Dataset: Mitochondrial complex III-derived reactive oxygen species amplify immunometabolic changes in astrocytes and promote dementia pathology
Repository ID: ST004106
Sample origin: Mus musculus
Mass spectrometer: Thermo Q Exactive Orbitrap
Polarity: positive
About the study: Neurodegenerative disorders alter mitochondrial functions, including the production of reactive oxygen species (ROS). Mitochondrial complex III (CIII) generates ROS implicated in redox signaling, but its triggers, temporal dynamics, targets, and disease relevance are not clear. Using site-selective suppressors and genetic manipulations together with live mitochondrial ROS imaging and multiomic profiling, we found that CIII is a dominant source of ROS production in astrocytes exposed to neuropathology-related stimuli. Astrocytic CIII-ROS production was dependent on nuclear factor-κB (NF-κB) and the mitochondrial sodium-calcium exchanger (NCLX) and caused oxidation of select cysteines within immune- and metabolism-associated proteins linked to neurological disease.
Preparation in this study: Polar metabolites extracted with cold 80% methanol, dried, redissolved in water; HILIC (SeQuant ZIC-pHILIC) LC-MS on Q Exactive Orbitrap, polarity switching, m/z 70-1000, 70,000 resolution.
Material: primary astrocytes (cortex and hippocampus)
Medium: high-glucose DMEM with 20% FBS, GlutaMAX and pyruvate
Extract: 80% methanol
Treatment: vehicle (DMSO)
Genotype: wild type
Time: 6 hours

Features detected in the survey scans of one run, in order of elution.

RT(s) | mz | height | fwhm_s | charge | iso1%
633 | 82.065 | 8.0e4 | 12 | - | -
634 | 389.056 | 4.9e5 | 23 | - | -
634 | 503.051 | 4.3e5 | 12 | - | -
634 | 125.071 | 3.7e5 | 38 | - | -
634 | 94.045 | 3.3e5 | 7 | - | -
634 | 874.072 | 3.0e5 | 15 | - | -
634 | 315.114 | 3.0e5 | 6 | - | -
634 | 294.118 | 2.6e5 | 13 | - | -
634 | 452.044 | 2.2e5 | 12 | - | -
634 | 147.322 | 2.0e5 | 9 | - | -
635 | 718.058 | 3.9e5 | 12 | - | -
635 | 79.450 | 2.4e5 | 15 | - | -
635 | 289.040 | 1.9e5 | 16 | - | -
637 | 233.113 | 4.2e5 | 23 | - | -
637 | 130.063 | 2.3e5 | 6 | - | -
637 | 130.070 | 2.2e5 | 14 | - | -
637 | 397.044 | 1.9e5 | 16 | - | -
638 | 87.044 | 2.6e5 | 16 | - | -
638 | 232.042 | 2.3e5 | 20 | - | -
638 | 139.050 | 1.2e5 | 4 | - | -
639 | 876.068 | 1.6e5 | 8 | - | -
639 | 161.092 | 1.4e5 | 8 | - | -
639 | 147.040 | 8.4e4 | 7 | - | -
639 | 714.562 | 8.2e4 | 8 | - | -
640 | 86.060 | 3.0e5 | 29 | - | -
640 | 76.076 | 2.6e5 | 7 | - | -
640 | 201.015 | 1.6e5 | 18 | - | -
640 | 418.552 | 1.2e5 | 13 | - | -
640 | 323.181 | 1.1e5 | 8 | - | -
640 | 116.143 | 1.0e5 | 7 | - | -
641 | 195.010 | 1.9e5 | 14 | - | -
641 | 447.051 | 1.4e5 | 8 | - | -
641 | 289.929 | 1.2e5 | 11 | - | -
641 | 139.086 | 1.1e5 | 11 | - | -
641 | 78.784 | 9.9e4 | 14 | - | -
642 | 79.672 | 1.0e5 | 12 | - | -
642 | 124.076 | 7.8e4 | 8 | - | -
642 | 358.146 | 7.3e4 | 6 | - | -
644 | 200.962 | 1.7e5 | 9 | - | -
644 | 603.063 | 1.4e5 | 8 | - | -
644 | 197.007 | 1.0e5 | 11 | - | -
644 | 143.003 | 6.1e4 | 9 | - | -
645 | 546.027 | 8.0e4 | 8 | - | -
646 | 184.030 | 2.8e5 | 28 | - | -
646 | 198.965 | 2.2e5 | 14 | - | -
646 | 87.055 | 1.7e5 | 13 | - | -
646 | 90.091 | 7.6e4 | 20 | - | -
647 | 198.087 | 4.9e5 | 5 | - | -
647 | 198.097 | 4.6e5 | 5 | - | -
647 | 140.082 | 4.6e5 | 5 | - | -
647 | 190.107 | 4.5e5 | 19 | - | -
647 | 138.066 | 3.6e5 | 5 | - | -
647 | 146.165 | 3.4e5 | 56 | - | -
647 | 151.097 | 3.4e5 | 5 | - | -
647 | 126.066 | 3.3e5 | 5 | - | -
647 | 179.092 | 2.8e5 | 24 | - | -
647 | 148.096 | 2.4e5 | 12 | - | -
647 | 141.066 | 2.4e5 | 7 | - | -
647 | 165.113 | 2.2e5 | 14 | - | -
647 | 152.082 | 2.2e5 | 6 | - | -
647 | 136.076 | 2.1e5 | 4 | - | -
647 | 125.082 | 2.1e5 | 5 | - | -
647 | 127.039 | 2.1e5 | 6 | - | -
647 | 154.097 | 2.0e5 | 6 | - | -
647 | 146.081 | 1.9e5 | 18 | - | -
647 | 175.012 | 1.8e5 | 8 | - | -
647 | 181.108 | 1.7e5 | 6 | - | -
647 | 168.043 | 1.7e5 | 12 | - | -
647 | 141.006 | 1.7e5 | 11 | - | -
647 | 209.103 | 1.5e5 | 7 | - | -
647 | 165.077 | 1.5e5 | 21 | - | -
647 | 139.050 | 1.4e5 | 14 | - | -
647 | 127.086 | 1.4e5 | 9 | - | -
647 | 168.076 | 1.4e5 | 9 | - | -
647 | 195.088 | 1.3e5 | 9 | - | -
647 | 134.081 | 1.3e5 | 14 | - | -
647 | 176.092 | 1.3e5 | 18 | - | -
647 | 188.092 | 1.2e5 | 5 | - | -
647 | 230.139 | 9.5e4 | 11 | - | -
647 | 127.050 | 9.3e4 | 11 | - | -
647 | 157.061 | 8.6e4 | 8 | - | -
647 | 130.064 | 7.7e4 | 7 | - | -
647 | 84.042 | 4.5e4 | 13 | - | -
648 | 343.546 | 1.8e5 | 9 | - | -
648 | 392.047 | 1.6e5 | 5 | - | -
648 | 364.059 | 1.3e5 | 9 | - | -
648 | 542.068 | 1.3e5 | 11 | - | -
648 | 80.948 | 1.1e5 | 12 | - | -
648 | 111.092 | 1.0e5 | 8 | - | -
648 | 153.065 | 7.4e4 | 11 | - | -
650 | 686.096 | 4.5e5 | 13 | - | -
650 | 675.101 | 3.4e5 | 7 | 2 | 55
650 | 156.069 | 3.1e5 | 8 | - | -
650 | 462.058 | 3.0e5 | 8 | 2 | 62
650 | 146.045 | 3.0e5 | 12 | - | -
650 | 180.062 | 2.4e5 | 9 | - | -
650 | 323.144 | 2.4e5 | 11 | - | -
650 | 288.105 | 2.3e5 | 12 | - | -
650 | 335.046 | 1.6e5 | 5 | - | -
650 | 201.054 | 1.6e5 | 11 | - | -
650 | 274.009 | 1.5e5 | 6 | - | -
650 | 73.789 | 1.5e5 | 12 | - | -
650 | 79.029 | 1.5e5 | 37 | - | -
650 | 564.036 | 1.3e5 | 7 | - | -
650 | 686.589 | 1.2e5 | 8 | 2 | 75
650 | 350.101 | 1.2e5 | 13 | - | -
650 | 246.156 | 1.0e5 | 15 | - | -
650 | 247.973 | 8.6e4 | 14 | - | -
650 | 158.030 | 7.8e4 | 6 | - | -
650 | 73.788 | 6.4e4 | 12 | - | -
651 | 249.095 | 4.4e5 | 12 | - | -
651 | 155.042 | 3.3e5 | 12 | - | -
651 | 320.091 | 3.3e5 | 11 | - | -
651 | 413.102 | 3.3e5 | 9 | - | -
651 | 390.050 | 3.0e5 | 8 | 2 | 45
651 | 313.064 | 2.9e5 | 8 | - | -
651 | 214.067 | 2.9e5 | 14 | - | -
651 | 298.053 | 2.8e5 | 8 | - | -
651 | 189.087 | 2.3e5 | 13 | - | -
651 | 265.069 | 1.5e5 | 9 | - | -
651 | 901.146 | 1.4e5 | 9 | - | -
651 | 236.049 | 1.1e5 | 7 | - | -
651 | 161.128 | 1.1e5 | 11 | - | -
651 | 77.036 | 1.1e5 | 7 | - | -
651 | 145.061 | 1.1e5 | 14 | - | -
651 | 221.088 | 1.1e5 | 8 | - | -
651 | 119.058 | 9.3e4 | 14 | - | -
651 | 154.016 | 9.3e4 | 11 | - | -
651 | 138.055 | 9.1e4 | 25 | - | -
651 | 143.081 | 8.3e4 | 13 | - | -
651 | 185.092 | 6.3e4 | 7 | - | -
652 | 154.044 | 4.2e5 | 417 | - | -
652 | 273.108 | 2.8e5 | 11 | - | -
652 | 210.087 | 2.1e5 | 12 | - | -
652 | 569.588 | 2.1e5 | 6 | 2 | 51
652 | 558.602 | 1.9e5 | 6 | 2 | 69
652 | 320.036 | 1.9e5 | 12 | - | -
652 | 879.170 | 1.4e5 | 5 | - | -
652 | 99.055 | 1.4e5 | 20 | - | -
652 | 266.059 | 1.2e5 | 9 | - | -
652 | 97.076 | 1.1e5 | 12 | - | -
652 | 158.096 | 8.3e4 | 9 | - | -
652 | 362.083 | 6.7e4 | 14 | - | -
653 | 239.139 | 5.0e5 | 19 | - | -
653 | 360.149 | 4.6e5 | 21 | - | -
653 | 760.584 | 4.3e5 | 64 | - | -
653 | 254.019 | 3.9e5 | 11 | - | -
653 | 204.134 | 2.6e5 | 12 | - | -
653 | 391.283 | 2.1e5 | 415 | - | -
653 | 228.111 | 1.5e5 | 12 | - | -
653 | 345.126 | 1.2e5 | 9 | - | -
653 | 475.069 | 1.2e5 | 7 | - | -
653 | 210.022 | 1.2e5 | 7 | - | -
653 | 568.184 | 1.1e5 | 15 | - | -
653 | 77.281 | 1.0e5 | 9 | - | -
653 | 345.072 | 8.8e4 | 9 | - | -
653 | 169.133 | 6.9e4 | 17 | - | -
653 | 172.096 | 4.1e4 | 14 | - | -
654 | 418.192 | 3.9e5 | 8 | - | -
654 | 195.003 | 3.3e5 | 9 | - | -
654 | 453.087 | 3.3e5 | 9 | 1 | 36
654 | 172.060 | 1.7e5 | 12 | - | -
654 | 76.042 | 1.5e5 | 7 | - | -
654 | 294.040 | 1.5e5 | 11 | - | -
654 | 288.118 | 1.5e5 | 11 | - | -
654 | 289.048 | 1.3e5 | 14 | - | -
654 | 272.171 | 1.3e5 | 14 | - | -
654 | 173.021 | 1.2e5 | 9 | - | -
654 | 220.063 | 1.0e5 | 9 | - | -
654 | 356.078 | 7.4e4 | 13 | - | -
654 | 166.107 | 7.2e4 | 21 | - | -
654 | 122.070 | 4.5e4 | 15 | - | -
655 | 146.980 | 3.8e5 | 5 | - | -
655 | 453.101 | 3.8e5 | 9 | - | -
655 | 244.078 | 3.3e5 | 12 | - | -
655 | 365.057 | 2.5e5 | 11 | - | -
655 | 263.073 | 1.6e5 | 12 | - | -
655 | 295.113 | 1.2e5 | 5 | - | -
655 | 210.072 | 1.1e5 | 15 | - | -
655 | 342.072 | 1.1e5 | 7 | - | -
655 | 362.101 | 1.1e5 | 9 | - | -
655 | 231.064 | 9.6e4 | 11 | - | -
655 | 142.050 | 9.4e4 | 6 | - | -
655 | 475.083 | 9.2e4 | 8 | - | -
655 | 791.127 | 6.8e4 | 5 | - | -
657 | 188.040 | 4.2e5 | 15 | - | -
657 | 185.032 | 3.8e5 | 13 | - | -
657 | 381.079 | 3.7e5 | 11 | - | -
657 | 229.067 | 2.8e5 | 15 | - | -
657 | 261.144 | 2.5e5 | 11 | - | -
657 | 147.112 | 2.3e5 | 12 | - | -
657 | 84.064 | 2.3e5 | 136 | - | -
657 | 184.027 | 2.2e5 | 8 | - | -
657 | 470.100 | 1.9e5 | 8 | - | -
657 | 385.128 | 1.5e5 | 12 | - | -
657 | 128.032 | 1.5e5 | 8 | - | -
657 | 492.081 | 1.4e5 | 7 | - | -
657 | 82.052 | 1.1e5 | 12 | - | -
657 | 147.030 | 8.3e4 | 5 | - | -
657 | 264.090 | 7.2e4 | 8 | - | -
657 | 213.094 | 4.6e4 | 12 | - | -
658 | 175.119 | 4.0e5 | 15 | - | -
658 | 255.043 | 3.7e5 | 11 | - | -
658 | 360.086 | 3.6e5 | 8 | - | -
658 | 218.150 | 2.9e5 | 9 | - | -
658 | 349.117 | 2.8e5 | 18 | - | -
658 | 294.061 | 2.7e5 | 7 | - | -
658 | 244.092 | 1.8e5 | 8 | - | -
658 | 205.022 | 1.6e5 | 8 | - | -
658 | 151.047 | 1.4e5 | 14 | - | -
658 | 470.085 | 1.3e5 | 7 | - | -
658 | 133.097 | 1.1e5 | 10 | - | -
658 | 97.040 | 1.1e5 | 21 | - | -
658 | 782.567 | 1.0e5 | 13 | - | -
658 | 487.098 | 1.0e5 | 7 | - | -
658 | 118.050 | 8.4e4 | 13 | - | -
658 | 311.123 | 5.9e4 | 8 | - | -
659 | 113.071 | 3.5e5 | 12 | - | -
659 | 105.042 | 3.0e5 | 19 | - | -
659 | 378.115 | 2.5e5 | 12 | - | -
659 | 306.061 | 2.4e5 | 9 | - | -
659 | 250.051 | 2.1e5 | 11 | - | -
659 | 177.100 | 2.0e5 | 11 | - | -
659 | 331.038 | 1.6e5 | 7 | - | -
659 | 276.047 | 1.6e5 | 8 | - | -
659 | 382.068 | 1.5e5 | 8 | - | -
659 | 296.070 | 1.5e5 | 9 | - | -
659 | 465.116 | 1.5e5 | 6 | - | -
659 | 448.165 | 8.3e4 | 9 | - | -
659 | 190.038 | 7.9e4 | 11 | - | -
659 | 202.071 | 7.3e4 | 7 | - | -
659 | 191.040 | 7.0e4 | 11 | - | -
659 | 80.049 | 3.8e4 | 12 | - | -
660 | 234.077 | 4.8e5 | 13 | - | -
660 | 199.144 | 3.8e5 | 13 | - | -
660 | 178.058 | 2.2e5 | 11 | - | -
660 | 666.131 | 2.1e5 | 15 | - | -
660 | 220.081 | 1.8e5 | 18 | - | -
660 | 200.103 | 1.6e5 | 11 | - | -
660 | 810.599 | 1.3e5 | 25 | - | -
660 | 115.086 | 1.2e5 | 12 | - | -
660 | 308.217 | 1.0e5 | 77 | - | -
660 | 272.073 | 9.4e4 | 5 | - | -
660 | 276.166 | 8.8e4 | 8 | - | -
660 | 94.052 | 6.7e4 | 84 | - | -
660 | 153.051 | 6.5e4 | 10 | - | -
660 | 120.056 | 5.8e4 | 13 | - | -
661 | 241.129 | 4.7e5 | 12 | - | -
661 | 263.049 | 4.3e5 | 7 | - | -
661 | 290.084 | 3.0e5 | 14 | - | -
661 | 160.060 | 2.0e5 | 11 | - | -
661 | 130.097 | 9.9e4 | 7 | - | -
661 | 256.092 | 8.8e4 | 10 | - | -
661 | 152.070 | 8.2e4 | 23 | - | -
661 | 421.097 | 8.2e4 | 6 | - | -
661 | 313.576 | 7.3e4 | 5 | - | -
661 | 118.090 | 7.3e4 | 5 | - | -
663 | 421.111 | 2.2e5 | 7 | - | -
663 | 438.109 | 1.3e5 | 7 | - | -
663 | 215.114 | 8.2e4 | 8 | - | -
663 | 230.139 | 5.8e4 | 8 | - | -
663 | 181.162 | 5.8e4 | 7 | - | -
663 | 808.582 | 4.9e4 | 6 | - | -
663 | 202.107 | 4.6e4 | 10 | - | -
664 | 348.070 | 4.6e5 | 19 | - | -
664 | 352.111 | 3.5e5 | 11 | - | -
664 | 416.127 | 1.9e5 | 8 | - | -
664 | 443.140 | 1.4e5 | 7 | - | -
664 | 514.177 | 1.2e5 | 5 | - | -
664 | 297.581 | 1.1e5 | 10 | 2 | 33
664 | 548.171 | 9.4e4 | 5 | - | -
664 | 288.074 | 7.1e4 | 10 | - | -
664 | 99.075 | 5.6e4 | 15 | - | -
665 | 359.169 | 3.5e5 | 6 | - | -
665 | 381.150 | 2.3e5 | 6 | - | -
665 | 283.045 | 2.0e5 | 10 | - | -
665 | 184.096 | 2.0e5 | 12 | - | -
665 | 494.151 | 1.6e5 | 8 | - | -
665 | 335.579 | 1.2e5 | 8 | - | -
665 | 71.072 | 5.5e4 | 8 | - | -
665 | 142.050 | 5.5e4 | 10 | - | -
666 | 202.180 | 3.9e5 | 420 | - | -
666 | 215.571 | 2.8e5 | 10 | - | -
666 | 307.102 | 2.8e5 | 19 | - | -
666 | 254.559 | 1.8e5 | 5 | - | -
666 | 224.576 | 1.7e5 | 10 | - | -
666 | 425.044 | 1.4e5 | 10 | - | -
666 | 417.112 | 1.4e5 | 7 | - | -
666 | 287.590 | 1.2e5 | 5 | - | -
666 | 297.588 | 1.1e5 | 7 | - | -
666 | 184.126 | 1.0e5 | 8 | - | -
666 | 435.102 | 8.5e4 | 12 | - | -
666 | 578.226 | 8.4e4 | 6 | - | -
666 | 441.175 | 4.3e4 | 11 | - | -
667 | 367.119 | 3.2e5 | 11 | - | -
667 | 98.984 | 2.8e5 | 8 | - | -
667 | 347.156 | 2.5e5 | 17 | - | -
667 | 86.096 | 2.1e5 | 18 | - | -
667 | 325.579 | 1.3e5 | 6 | - | -
667 | 285.043 | 1.2e5 | 5 | - | -
667 | 542.654 | 1.1e5 | 6 | - | -
667 | 634.187 | 1.0e5 | 7 | - | -
667 | 572.185 | 9.7e4 | 5 | - | -
667 | 162.112 | 4.9e4 | 23 | - | -
669 | 469.657 | 2.8e5 | 6 | - | -
669 | 166.026 | 2.7e5 | 17 | - | -
669 | 339.142 | 2.2e5 | 11 | - | -
669 | 531.135 | 1.9e5 | 7 | - | -
669 | 94.045 | 1.8e5 | 20 | - | -
669 | 480.645 | 9.9e4 | 6 | - | -
669 | 696.698 | 9.5e4 | 9 | - | -
669 | 424.195 | 8.8e4 | 7 | - | -
669 | 473.150 | 8.6e4 | 7 | - | -
670 | 124.024 | 2.9e5 | 95 | - | -
670 | 389.345 | 1.8e5 | 73 | - | -
670 | 531.665 | 1.6e5 | 7 | - | -
670 | 266.063 | 1.6e5 | 13 | - | -
670 | 91.783 | 1.5e5 | 8 | - | -
670 | 674.221 | 7.6e4 | 6 | - | -
670 | 449.129 | 4.8e4 | 11 | - | -
670 | 425.085 | 4.6e4 | 8 | - | -
671 | 307.090 | 3.5e5 | 12 | - | -
671 | 696.193 | 3.2e5 | 9 | 1 | 49
671 | 140.011 | 1.9e5 | 13 | - | -
671 | 433.113 | 1.9e5 | 11 | - | -
671 | 451.123 | 1.8e5 | 10 | 2 | 28
671 | 176.139 | 1.3e5 | 24 | - | -
671 | 440.132 | 1.3e5 | 7 | - | -
671 | 514.126 | 1.3e5 | 13 | - | -
671 | 543.155 | 1.0e5 | 6 | - | -
671 | 553.647 | 9.3e4 | 5 | - | -
671 | 377.150 | 9.1e4 | 11 | - | -
671 | 82.048 | 8.2e4 | 8 | - | -
671 | 685.208 | 8.1e4 | 8 | - | -
671 | 252.073 | 7.7e4 | 12 | - | -
671 | 373.321 | 4.5e4 | 8 | - | -
672 | 86.096 | 2.3e5 | 17 | - | -
672 | 269.106 | 1.1e5 | 12 | - | -
672 | 199.180 | 1.1e5 | 18 | - | -
672 | 744.262 | 1.1e5 | 5 | - | -
672 | 399.074 | 1.0e5 | 11 | - | -
672 | 284.073 | 8.9e4 | 10 | - | -
672 | 811.602 | 8.9e4 | 8 | - | -
672 | 348.599 | 5.1e4 | 10 | - | -
672 | 173.092 | 4.2e4 | 12 | - | -
673 | 218.113 | 1.6e5 | 15 | - | -
673 | 593.674 | 9.1e4 | 8 | - | -
673 | 112.076 | 4.2e4 | 9 | - | -
674 | 330.060 | 1.5e5 | 7 | - | -
674 | 162.021 | 1.4e5 | 4 | - | -
674 | 210.100 | 1.2e5 | 19 | - | -
674 | 459.184 | 9.5e4 | 9 | - | -
674 | 463.125 | 8.2e4 | 7 | - | -
674 | 758.205 | 8.2e4 | 9 | - | -
674 | 272.017 | 7.4e4 | 15 | - | -
674 | 202.056 | 7.4e4 | 12 | - | -
674 | 604.663 | 6.9e4 | 7 | - | -
674 | 80.973 | 5.0e4 | 12 | - | -
676 | 308.105 | 4.0e5 | 7 | - | -
676 | 820.209 | 2.7e5 | 11 | 1 | 41
676 | 366.144 | 1.9e5 | 12 | - | -
676 | 798.239 | 1.5e5 | 11 | 1 | 50
676 | 334.124 | 1.2e5 | 14 | - | -
676 | 529.112 | 1.0e5 | 14 | - | -
676 | 147.070 | 8.5e4 | 13 | - | -
676 | 747.217 | 7.0e4 | 6 | - | -
677 | 307.082 | 2.7e5 | 15 | - | -
677 | 162.022 | 1.4e5 | 11 | - | -
677 | 390.081 | 1.3e5 | 9 | - | -
677 | 386.112 | 1.1e5 | 9 | - | -
677 | 184.103 | 9.7e4 | 7 | - | -
677 | 401.150 | 8.2e4 | 13 | - | -
677 | 181.028 | 7.6e4 | 5 | - | -
677 | 226.082 | 6.4e4 | 9 | - | -
677 | 393.068 | 5.8e4 | 7 | - | -
677 | 112.050 | 5.8e4 | 27 | - | -
677 | 551.123 | 5.6e4 | 8 | - | -
678 | 372.318 | 3.6e5 | 417 | - | -
678 | 233.059 | 3.6e5 | 14 | - | -
678 | 77.021 | 1.9e5 | 15 | - | -
678 | 326.107 | 1.8e5 | 12 | - | -
678 | 450.158 | 1.5e5 | 12 | - | -
678 | 151.096 | 1.1e5 | 379 | - | -
678 | 291.064 | 1.1e5 | 14 | - | -
678 | 371.086 | 1.0e5 | 11 | - | -
678 | 944.228 | 8.5e4 | 6 | - | -
678 | 336.140 | 7.4e4 | 11 | - | -
678 | 275.111 | 6.4e4 | 14 | - | -
678 | 349.072 | 6.3e4 | 8 | - | -
678 | 412.113 | 5.8e4 | 11 | - | -
678 | 134.081 | 5.1e4 | 9 | - | -
679 | 489.195 | 2.9e5 | 12 | - | -
679 | 76.021 | 1.7e5 | 15 | - | -
679 | 245.059 | 8.6e4 | 11 | - | -
679 | 76.020 | 8.3e4 | 14 | - | -
679 | 195.122 | 7.0e4 | 8 | - | -
679 | 155.118 | 5.9e4 | 6 | - | -
679 | 185.165 | 4.7e4 | 11 | - | -
680 | 613.213 | 3.4e5 | 11 | 1 | 25
680 | 519.178 | 2.7e5 | 15 | 1 | 24
